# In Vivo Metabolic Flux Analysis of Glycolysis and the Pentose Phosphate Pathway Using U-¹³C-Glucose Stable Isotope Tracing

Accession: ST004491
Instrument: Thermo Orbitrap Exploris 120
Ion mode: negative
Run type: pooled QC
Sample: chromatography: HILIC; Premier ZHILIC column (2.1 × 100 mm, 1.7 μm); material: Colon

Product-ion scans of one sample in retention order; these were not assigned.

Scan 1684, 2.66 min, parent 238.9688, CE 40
<peaks>
59.014;639
61.989;49
135.966;48
196.978;39
201.072;412
202.054;48
202.079;999
203.087;987
207.043;68
223.029;74
</peaks>

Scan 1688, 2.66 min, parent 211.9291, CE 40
<peaks>
59.014;156
108.926;72
130.088;48
152.916;122
167.930;140
169.909;64
185.941;86
201.071;338
202.079;999
203.087;894
</peaks>

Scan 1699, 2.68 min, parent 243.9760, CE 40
<peaks>
59.014;49
153.981;153
155.997;49
165.955;49
167.972;102
197.971;71
199.987;95
201.072;301
202.079;999
203.087;830
</peaks>

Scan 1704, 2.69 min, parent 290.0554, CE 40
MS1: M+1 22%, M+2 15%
<peaks>
59.014;88
100.040;36
148.044;403
172.012;36
201.071;350
202.057;40
202.079;999
203.087;839
248.046;55
290.055;299
</peaks>

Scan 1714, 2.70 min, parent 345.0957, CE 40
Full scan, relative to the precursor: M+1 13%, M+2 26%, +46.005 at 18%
<peaks>
201.072;319
202.079;999
203.087;894
</peaks>

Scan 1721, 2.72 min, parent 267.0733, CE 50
<peaks>
98.956;68
135.032;95
201.072;330
202.079;999
203.087;808
</peaks>

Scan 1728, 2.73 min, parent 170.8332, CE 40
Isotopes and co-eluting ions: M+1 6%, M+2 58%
<peaks>
53.898;22
66.010;54
96.960;85
145.027;48
170.833;999
</peaks>

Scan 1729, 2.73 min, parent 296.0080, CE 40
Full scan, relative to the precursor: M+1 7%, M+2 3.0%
<peaks>
79.958;106
80.965;123
124.007;177
126.020;72
201.071;321
202.079;999
203.087;866
234.008;489
252.019;54
296.009;71
</peaks>

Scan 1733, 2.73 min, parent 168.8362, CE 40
<peaks>
122.958;33
168.836;999
</peaks>

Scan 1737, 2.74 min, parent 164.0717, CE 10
<peaks>
103.985;88
147.045;143
147.941;110
164.072;999
</peaks>

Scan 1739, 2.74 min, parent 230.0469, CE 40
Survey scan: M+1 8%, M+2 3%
<peaks>
130.870;39
148.044;410
201.072;334
202.079;999
203.087;796
</peaks>

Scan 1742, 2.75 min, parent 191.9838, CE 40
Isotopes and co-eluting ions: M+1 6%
<peaks>
59.014;999
64.022;42
132.971;141
150.905;37
176.961;80
</peaks>

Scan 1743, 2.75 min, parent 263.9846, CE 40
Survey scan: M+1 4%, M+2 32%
<peaks>
119.955;35
163.945;30
201.027;45
201.071;366
202.079;999
203.087;876
204.972;47
</peaks>

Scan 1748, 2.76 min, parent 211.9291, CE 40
<peaks>
59.014;141
71.979;35
78.919;75
80.917;173
152.916;105
167.930;134
185.940;84
201.071;344
202.079;999
203.087;922
</peaks>

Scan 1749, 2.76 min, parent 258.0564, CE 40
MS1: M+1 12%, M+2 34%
<peaks>
80.917;50
83.970;30
147.959;36
201.072;315
202.079;999
203.087;823
</peaks>

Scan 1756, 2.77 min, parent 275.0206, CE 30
<peaks>
68.101;32
186.969;87
201.072;495
202.079;999
203.087;914
215.042;39
273.007;204
275.021;62
</peaks>

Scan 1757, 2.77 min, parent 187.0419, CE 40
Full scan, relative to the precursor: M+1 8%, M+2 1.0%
<peaks>
71.014;49
115.021;904
187.042;999
</peaks>

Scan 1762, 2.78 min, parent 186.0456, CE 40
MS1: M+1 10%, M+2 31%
<peaks>
71.014;46
114.025;888
115.021;38
186.046;999
</peaks>

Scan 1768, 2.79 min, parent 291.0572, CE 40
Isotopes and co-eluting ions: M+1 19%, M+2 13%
<peaks>
114.989;37
126.989;40
129.004;574
184.994;57
199.010;386
201.025;999
201.072;102
202.079;336
203.087;286
291.057;51
</peaks>

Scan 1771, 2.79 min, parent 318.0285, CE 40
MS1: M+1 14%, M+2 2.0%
<peaks>
100.934;233
116.929;999
201.072;192
202.079;543
203.087;470
236.002;76
238.017;78
251.998;153
282.008;85
318.029;612
</peaks>

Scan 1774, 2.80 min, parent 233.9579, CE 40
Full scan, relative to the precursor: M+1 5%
<peaks>
80.917;55
87.009;166
90.924;41
101.952;245
145.942;294
161.894;65
161.973;388
201.072;345
202.079;999
203.087;954
</peaks>

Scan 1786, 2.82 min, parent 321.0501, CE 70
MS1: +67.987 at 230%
<peaks>
169.101;30
201.072;271
202.079;999
203.087;864
</peaks>

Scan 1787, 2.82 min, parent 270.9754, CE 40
<peaks>
115.021;180
154.948;213
180.944;59
198.954;31
201.072;228
202.079;653
203.087;603
208.959;41
252.967;50
270.976;999
</peaks>

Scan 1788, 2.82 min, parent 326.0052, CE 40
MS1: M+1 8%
<peaks>
87.937;49
101.953;59
145.942;48
147.958;164
161.974;88
201.072;301
202.079;999
203.087;745
233.958;140
235.974;253
</peaks>

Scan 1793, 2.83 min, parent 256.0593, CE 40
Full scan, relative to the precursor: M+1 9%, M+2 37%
<peaks>
59.014;72
119.035;45
201.072;363
202.079;999
203.087;889
</peaks>

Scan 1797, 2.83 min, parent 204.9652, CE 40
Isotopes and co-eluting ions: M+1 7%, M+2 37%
<peaks>
59.014;54
74.939;35
100.954;999
104.949;112
116.950;72
144.944;95
201.072;206
202.079;681
203.087;630
204.965;42
</peaks>

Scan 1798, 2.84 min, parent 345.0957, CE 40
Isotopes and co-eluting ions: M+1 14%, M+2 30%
<peaks>
123.126;33
201.071;296
202.079;999
203.087;857
</peaks>

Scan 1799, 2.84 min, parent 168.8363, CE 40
<peaks>
110.103;238
166.046;230
168.837;999
</peaks>

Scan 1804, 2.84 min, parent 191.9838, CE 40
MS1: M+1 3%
<peaks>
59.014;999
132.971;173
156.102;66
176.961;73
</peaks>

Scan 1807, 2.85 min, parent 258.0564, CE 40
<peaks>
62.092;31
130.088;45
154.076;31
173.874;38
196.147;70
201.072;344
202.054;35
202.079;999
203.087;851
</peaks>

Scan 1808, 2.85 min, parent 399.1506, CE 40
<peaks>
85.030;37
89.024;374
201.071;374
202.079;968
203.087;999
</peaks>

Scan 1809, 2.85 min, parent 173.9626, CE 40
<peaks>
56.901;99
61.988;999
89.025;132
114.019;118
144.003;177
155.946;103
</peaks>

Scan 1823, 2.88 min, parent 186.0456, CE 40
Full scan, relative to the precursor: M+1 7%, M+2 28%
<peaks>
71.014;35
114.025;809
115.021;41
186.046;999
</peaks>

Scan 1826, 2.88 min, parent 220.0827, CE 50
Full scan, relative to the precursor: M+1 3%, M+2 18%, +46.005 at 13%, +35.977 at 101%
<peaks>
59.014;77
95.892;30
201.071;269
202.079;999
203.087;845
215.850;33
</peaks>

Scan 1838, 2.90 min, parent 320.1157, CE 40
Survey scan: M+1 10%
<peaks>
89.025;96
115.021;122
201.072;290
202.079;999
203.087;900
320.116;262
</peaks>

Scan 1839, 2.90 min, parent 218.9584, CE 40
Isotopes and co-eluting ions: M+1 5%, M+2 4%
<peaks>
59.014;163
115.956;129
159.946;172
174.969;57
201.071;345
202.079;999
202.103;43
203.087;975
</peaks>

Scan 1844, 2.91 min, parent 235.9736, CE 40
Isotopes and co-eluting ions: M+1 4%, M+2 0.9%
<peaks>
59.014;999
60.017;73
133.968;51
177.958;45
201.071;66
202.079;197
203.087;171
</peaks>

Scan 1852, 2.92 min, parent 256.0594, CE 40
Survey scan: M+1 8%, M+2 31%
<peaks>
173.871;35
201.024;48
201.072;369
202.079;999
203.087;924
205.089;32
</peaks>

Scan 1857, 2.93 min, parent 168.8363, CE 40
<peaks>
56.027;20
95.068;24
139.950;20
168.836;999
</peaks>

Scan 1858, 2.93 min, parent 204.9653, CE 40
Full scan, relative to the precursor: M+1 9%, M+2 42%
<peaks>
59.014;67
100.954;956
104.949;107
116.949;67
144.945;83
162.895;40
201.072;282
202.079;999
202.103;37
203.087;794
</peaks>

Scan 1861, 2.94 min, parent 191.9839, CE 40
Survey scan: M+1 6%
<peaks>
59.014;999
132.971;110
176.961;89
191.982;37
</peaks>

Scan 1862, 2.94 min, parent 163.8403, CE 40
<peaks>
54.782;28
65.659;24
152.327;27
163.840;999
</peaks>

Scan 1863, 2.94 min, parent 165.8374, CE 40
<peaks>
79.957;98
134.007;32
134.940;24
165.837;999
</peaks>

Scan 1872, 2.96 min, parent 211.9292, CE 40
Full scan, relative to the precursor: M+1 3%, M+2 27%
<peaks>
59.014;230
108.926;174
152.916;231
167.930;119
167.943;62
169.909;88
185.941;112
201.072;359
202.079;999
203.087;887
</peaks>

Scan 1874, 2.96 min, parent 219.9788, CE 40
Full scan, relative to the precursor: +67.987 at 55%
<peaks>
57.939;31
59.014;60
61.988;47
101.952;35
145.943;92
150.024;59
201.072;306
202.054;30
202.079;999
203.087;886
</peaks>

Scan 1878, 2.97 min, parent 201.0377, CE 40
<peaks>
59.014;999
89.025;83
157.036;54
</peaks>

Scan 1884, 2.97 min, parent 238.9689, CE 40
<peaks>
59.014;596
61.989;47
116.928;180
142.926;58
194.905;131
201.071;343
202.079;999
203.087;865
207.041;47
223.030;88
</peaks>

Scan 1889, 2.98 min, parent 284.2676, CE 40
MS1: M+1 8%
<peaks>
59.014;39
201.027;38
201.072;266
202.079;999
202.103;43
203.087;793
284.268;443
</peaks>

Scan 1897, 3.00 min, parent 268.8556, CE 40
<peaks>
125.875;183
139.891;66
139.985;235
160.844;115
201.072;251
202.079;999
203.087;897
205.868;49
232.879;281
268.857;113
</peaks>

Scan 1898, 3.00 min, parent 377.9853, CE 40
<peaks>
59.014;447
95.033;30
126.835;31
201.026;405
201.071;314
202.027;54
202.054;31
202.079;999
203.051;37
203.087;801
</peaks>

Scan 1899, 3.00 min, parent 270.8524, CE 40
<peaks>
125.875;61
127.872;61
139.985;225
162.841;82
201.072;350
202.079;999
203.087;946
232.879;104
234.876;129
270.853;76
</peaks>

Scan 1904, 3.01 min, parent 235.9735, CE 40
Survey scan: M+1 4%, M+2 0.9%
<peaks>
59.014;999
60.017;84
116.929;72
133.968;50
177.958;36
201.071;63
202.079;173
203.087;172
</peaks>

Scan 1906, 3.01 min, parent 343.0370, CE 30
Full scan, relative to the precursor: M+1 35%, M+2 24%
<peaks>
85.916;33
201.025;65
201.071;292
202.027;97
202.079;952
203.051;42
203.087;999
</peaks>

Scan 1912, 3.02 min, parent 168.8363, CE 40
<peaks>
79.929;41
168.836;999
</peaks>

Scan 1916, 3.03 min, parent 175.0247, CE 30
<peaks>
59.014;999
115.004;331
132.983;317
156.944;651
159.946;445
</peaks>

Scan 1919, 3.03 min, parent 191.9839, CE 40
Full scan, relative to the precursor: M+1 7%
<peaks>
59.014;999
69.882;37
112.146;35
132.971;158
176.961;90
186.827;44
</peaks>

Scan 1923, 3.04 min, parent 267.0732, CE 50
<peaks>
98.956;120
135.032;63
151.027;51
201.071;265
202.079;999
203.087;806
</peaks>

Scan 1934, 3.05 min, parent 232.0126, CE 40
<peaks>
59.014;91
98.963;66
104.949;41
116.950;228
128.872;62
142.954;41
188.023;66
201.072;327
202.079;999
203.087;855
</peaks>

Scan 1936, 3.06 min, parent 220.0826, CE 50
<peaks>
59.014;58
61.989;48
82.014;37
201.028;38
201.072;379
202.079;999
203.087;860
</peaks>

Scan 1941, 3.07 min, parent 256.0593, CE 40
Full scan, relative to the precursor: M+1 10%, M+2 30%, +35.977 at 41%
<peaks>
59.014;42
104.008;32
116.072;91
201.027;41
201.071;362
202.079;999
203.087;926
</peaks>

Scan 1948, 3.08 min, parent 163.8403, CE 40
<peaks>
58.105;39
63.133;45
84.270;43
101.767;43
117.201;38
118.219;35
163.840;999
</peaks>

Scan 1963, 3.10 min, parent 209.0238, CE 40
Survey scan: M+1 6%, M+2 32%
<peaks>
79.957;215
80.965;121
95.918;139
106.981;76
119.906;171
124.007;999
201.071;251
202.079;811
203.087;714
209.024;561
</peaks>

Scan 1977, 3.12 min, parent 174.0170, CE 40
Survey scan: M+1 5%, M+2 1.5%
<peaks>
61.989;707
114.958;271
116.072;370
133.026;248
155.947;999
174.017;553
</peaks>

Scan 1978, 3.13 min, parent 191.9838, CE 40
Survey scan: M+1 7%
<peaks>
59.014;999
63.061;36
88.981;48
128.881;41
132.971;120
176.961;146
</peaks>

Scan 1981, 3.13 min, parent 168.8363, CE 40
<peaks>
58.017;26
61.956;24
153.920;26
168.836;999
</peaks>

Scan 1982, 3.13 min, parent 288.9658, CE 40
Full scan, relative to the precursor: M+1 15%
<peaks>
59.014;60
116.929;70
128.012;44
143.036;47
201.026;42
201.071;319
202.079;999
203.087;847
229.886;108
244.908;59
</peaks>

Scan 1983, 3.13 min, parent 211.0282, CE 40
<peaks>
59.014;122
79.957;115
80.965;38
107.928;94
151.918;59
201.071;330
202.079;999
203.087;864
211.028;451
</peaks>

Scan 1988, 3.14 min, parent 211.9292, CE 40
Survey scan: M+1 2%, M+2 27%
<peaks>
59.014;364
108.926;158
152.916;284
167.929;178
167.942;106
169.909;118
185.941;102
201.072;362
202.079;999
203.087;919
</peaks>

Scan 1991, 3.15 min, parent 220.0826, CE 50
<peaks>
59.014;74
61.988;51
116.953;60
133.890;34
201.025;30
201.072;437
202.079;999
203.087;923
210.798;30
</peaks>

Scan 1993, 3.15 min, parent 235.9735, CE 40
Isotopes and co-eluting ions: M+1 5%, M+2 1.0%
<peaks>
59.014;999
60.017;78
116.929;77
133.968;56
177.959;41
194.982;36
201.071;57
202.079;162
203.087;150
</peaks>

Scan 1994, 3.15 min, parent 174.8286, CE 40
<peaks>
59.014;111
87.009;41
115.004;39
115.955;57
156.944;100
174.829;999
</peaks>

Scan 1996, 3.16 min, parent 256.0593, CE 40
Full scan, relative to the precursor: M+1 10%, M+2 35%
<peaks>
59.014;36
100.040;39
119.035;31
201.025;38
201.071;347
202.079;999
202.103;42
203.086;816
</peaks>

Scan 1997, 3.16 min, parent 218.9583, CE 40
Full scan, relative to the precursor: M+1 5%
<peaks>
59.014;250
61.018;36
115.955;126
159.946;155
174.968;87
201.027;33
201.072;368
202.079;999
203.087;739
218.960;35
</peaks>

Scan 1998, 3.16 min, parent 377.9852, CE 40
<peaks>
59.014;593
65.977;31
201.026;519
201.072;386
202.028;82
202.079;999
203.086;953
219.082;39
</peaks>

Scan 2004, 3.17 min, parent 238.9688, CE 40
<peaks>
59.014;901
116.928;218
135.966;52
142.926;72
194.906;145
201.072;353
202.079;999
202.103;42
203.087;934
223.029;129
</peaks>

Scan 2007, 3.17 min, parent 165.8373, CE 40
<peaks>
79.957;119
145.016;25
160.842;31
165.837;999
</peaks>

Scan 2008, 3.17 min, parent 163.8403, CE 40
<peaks>
72.009;43
74.001;32
147.045;53
163.840;999
</peaks>

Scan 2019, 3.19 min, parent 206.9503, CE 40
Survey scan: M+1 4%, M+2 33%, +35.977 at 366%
<peaks>
94.911;52
102.950;35
125.892;50
137.893;51
162.960;189
201.072;338
202.079;999
203.087;849
206.950;48
</peaks>

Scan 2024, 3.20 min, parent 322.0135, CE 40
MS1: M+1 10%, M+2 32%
<peaks>
114.056;548
125.893;117
137.892;104
162.961;392
201.072;78
202.079;266
203.087;237
206.950;999
224.961;631
322.014;294
</peaks>

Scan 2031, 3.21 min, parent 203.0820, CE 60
<peaks>
59.014;999
61.018;33
201.071;180
</peaks>

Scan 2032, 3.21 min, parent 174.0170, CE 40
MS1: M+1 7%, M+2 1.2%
<peaks>
67.908;580
144.001;590
155.947;999
174.016;631
</peaks>

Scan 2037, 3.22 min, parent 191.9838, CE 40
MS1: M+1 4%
<peaks>
51.455;41
59.014;999
65.266;35
90.650;41
132.971;154
176.961;65
</peaks>

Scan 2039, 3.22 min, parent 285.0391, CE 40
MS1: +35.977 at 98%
<peaks>
114.056;31
116.929;47
167.961;32
169.975;46
171.992;47
197.982;48
201.071;345
202.079;999
203.087;840
241.049;44
</peaks>

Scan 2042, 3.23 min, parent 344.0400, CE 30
<peaks>
59.014;31
201.026;68
201.071;337
202.028;87
202.054;40
202.079;999
202.103;40
203.087;891
230.894;50
</peaks>

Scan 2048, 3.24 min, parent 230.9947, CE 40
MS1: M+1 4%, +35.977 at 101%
<peaks>
50.079;40
59.014;135
151.953;94
161.938;70
170.975;41
171.016;100
201.026;52
201.072;288
202.079;999
203.087;933
</peaks>

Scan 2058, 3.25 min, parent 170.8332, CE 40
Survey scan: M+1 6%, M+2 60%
<peaks>
66.010;30
70.006;22
89.024;124
96.960;116
129.005;78
145.027;27
170.833;999
</peaks>

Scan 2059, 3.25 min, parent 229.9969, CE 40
<peaks>
87.942;31
201.071;300
202.079;999
203.087;822
</peaks>

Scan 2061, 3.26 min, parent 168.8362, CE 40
<peaks>
121.066;37
144.148;42
168.836;999
</peaks>

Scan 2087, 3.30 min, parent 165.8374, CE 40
<peaks>
79.958;125
156.802;38
165.838;999
</peaks>

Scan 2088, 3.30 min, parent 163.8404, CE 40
<peaks>
79.582;36
85.988;35
97.211;36
147.046;67
150.328;39
163.841;999
</peaks>

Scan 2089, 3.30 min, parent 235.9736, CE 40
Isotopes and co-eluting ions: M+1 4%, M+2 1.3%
<peaks>
59.014;999
60.017;84
116.929;59
133.968;56
177.958;43
201.072;54
202.079;155
203.087;136
</peaks>

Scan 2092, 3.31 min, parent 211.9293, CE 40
<peaks>
59.014;417
108.926;179
152.916;314
167.929;144
167.941;110
169.909;83
185.940;109
201.071;380
202.079;999
203.087;803
</peaks>

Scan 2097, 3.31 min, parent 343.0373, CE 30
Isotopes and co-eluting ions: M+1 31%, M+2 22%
<peaks>
59.014;78
100.872;34
184.193;35
201.026;114
201.072;342
202.028;124
202.079;999
203.087;906
262.058;63
280.067;52
</peaks>

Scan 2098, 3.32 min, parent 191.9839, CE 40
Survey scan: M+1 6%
<peaks>
59.014;999
132.865;49
132.971;132
146.050;35
176.960;72
</peaks>

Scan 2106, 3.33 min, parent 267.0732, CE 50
<peaks>
98.956;51
135.032;44
151.026;102
162.960;44
201.027;52
201.072;358
202.079;991
203.087;999
206.952;39
224.961;73
</peaks>

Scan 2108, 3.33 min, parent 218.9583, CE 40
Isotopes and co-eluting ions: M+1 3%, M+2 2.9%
<peaks>
59.014;216
115.956;97
159.945;155
174.969;79
201.025;48
201.071;433
202.079;999
203.087;811
</peaks>

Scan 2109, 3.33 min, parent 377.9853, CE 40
<peaks>
59.014;512
119.051;52
157.035;33
201.026;517
201.071;309
202.026;56
202.079;999
203.087;824
235.975;32
</peaks>

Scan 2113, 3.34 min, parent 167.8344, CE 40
<peaks>
108.926;16
152.917;10
167.835;999
</peaks>

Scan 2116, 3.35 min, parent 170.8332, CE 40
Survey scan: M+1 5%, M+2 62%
<peaks>
89.025;14
128.901;5
129.005;10
170.833;999
</peaks>

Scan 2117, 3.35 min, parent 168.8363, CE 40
<peaks>
74.090;6
126.904;21
154.841;7
168.836;999
</peaks>

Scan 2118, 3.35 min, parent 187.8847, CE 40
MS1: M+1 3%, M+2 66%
<peaks>
59.014;60
128.872;999
143.895;653
187.885;223
</peaks>

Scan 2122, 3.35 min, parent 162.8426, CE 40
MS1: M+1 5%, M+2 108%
<peaks>
127.874;11
135.043;8
162.842;999
</peaks>

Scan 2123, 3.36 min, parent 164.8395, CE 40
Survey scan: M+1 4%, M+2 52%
<peaks>
129.870;7
164.839;999
</peaks>

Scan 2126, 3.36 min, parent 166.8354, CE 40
<peaks>
148.973;9
166.836;999
</peaks>

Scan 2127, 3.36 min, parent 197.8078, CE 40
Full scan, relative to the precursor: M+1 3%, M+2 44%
<peaks>
160.842;356
162.839;999
197.808;682
</peaks>

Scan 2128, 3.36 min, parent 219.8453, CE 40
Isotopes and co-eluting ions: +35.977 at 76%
<peaks>
112.910;33
160.842;161
166.866;40
184.878;66
201.072;278
202.079;999
202.887;45
203.087;831
219.846;670
</peaks>

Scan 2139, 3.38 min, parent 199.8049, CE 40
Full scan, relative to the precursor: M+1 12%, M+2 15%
<peaks>
59.014;37
162.839;999
164.836;976
199.805;889
</peaks>

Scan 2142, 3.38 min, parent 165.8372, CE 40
<peaks>
165.801;8
165.837;999
165.895;6
</peaks>

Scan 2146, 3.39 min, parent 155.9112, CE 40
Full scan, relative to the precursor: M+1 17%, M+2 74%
<peaks>
61.988;999
155.911;602
</peaks>

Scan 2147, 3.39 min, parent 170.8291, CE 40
<peaks>
66.010;7
128.901;22
170.832;999
</peaks>

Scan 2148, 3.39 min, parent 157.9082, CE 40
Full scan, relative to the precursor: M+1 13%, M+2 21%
<peaks>
61.988;999
157.908;580
</peaks>

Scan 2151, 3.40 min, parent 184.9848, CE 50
<peaks>
61.989;999
96.970;255
110.900;261
</peaks>

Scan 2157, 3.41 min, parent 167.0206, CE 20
<peaks>
166.798;7
166.836;999
166.865;5
166.894;6
166.984;6
167.021;6
</peaks>

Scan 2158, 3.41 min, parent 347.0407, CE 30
<peaks>
65.020;34
201.071;393
202.079;999
203.087;919
240.985;34
</peaks>

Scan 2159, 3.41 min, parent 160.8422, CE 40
<peaks>
59.014;17
61.988;29
66.010;61
116.929;340
118.016;71
118.927;24
142.925;47
145.027;51
160.842;999
</peaks>

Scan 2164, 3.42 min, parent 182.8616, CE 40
<peaks>
61.988;40
139.077;33
182.860;999
</peaks>

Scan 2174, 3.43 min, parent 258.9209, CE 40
<peaks>
180.859;126
201.027;36
201.072;314
202.079;999
203.087;812
214.914;541
232.920;36
240.876;55
240.911;327
258.921;440
</peaks>

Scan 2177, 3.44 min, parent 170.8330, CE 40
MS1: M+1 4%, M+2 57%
<peaks>
66.010;9
96.961;14
127.051;11
128.900;29
145.027;7
170.832;999
</peaks>
